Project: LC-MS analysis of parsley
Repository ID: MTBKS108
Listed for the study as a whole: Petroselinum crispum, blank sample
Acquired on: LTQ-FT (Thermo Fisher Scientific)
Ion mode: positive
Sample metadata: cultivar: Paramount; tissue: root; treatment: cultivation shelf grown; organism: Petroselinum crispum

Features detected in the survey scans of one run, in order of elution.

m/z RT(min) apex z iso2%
580.2537 86.12 2.9e4 1 -
614.2959 86.15 4.1e4 - -
691.0786 86.15 3.2e4 - -
563.2273 86.17 4.1e4 1 -
233.0444 86.47 5.1e4 - -
327.2712 86.60 4.1e4 - -
244.0601 86.76 6.5e4 - -
585.2141 86.85 3.7e4 2 -
341.2505 86.85 3.1e4 - -
394.9203 86.87 4.3e4 - -
343.2378 86.87 4.1e4 - -
520.9653 86.87 3.2e4 - -
651.1558 86.87 2.9e4 - -
502.6379 86.90 8.3e4 - -
587.4204 86.90 3.2e4 - -
1382.1699 86.93 8.5e4 - -
921.4659 86.93 6.7e4 - -
460.7463 86.93 6.5e4 - -
543.3614 86.93 5.1e4 - -
368.6041 86.93 4.1e4 - -
691.1170 86.95 1.4e5 - -
468.3338 86.95 1.3e5 - -
695.2040 86.95 8.9e4 2 -
368.5987 86.95 6.7e4 - -
496.3397 86.95 6.0e4 - -
545.3614 86.95 4.4e4 - -
552.9157 86.98 1.2e5 - -
574.3760 86.98 9.9e4 - -
713.5116 86.98 8.1e4 - -
394.9360 86.98 6.4e4 - -
460.7585 86.98 5.4e4 - -
747.8650 86.98 5.3e4 - -
471.3445 86.98 5.1e4 - -
521.0921 86.98 4.1e4 - -
614.3984 87.00 6.8e4 - -
857.6673 87.00 3.9e4 - -
752.5314 87.02 6.5e4 - -
1010.6514 87.02 6.5e4 - -
528.3744 87.02 5.9e4 - -
805.5564 87.02 5.6e4 - -
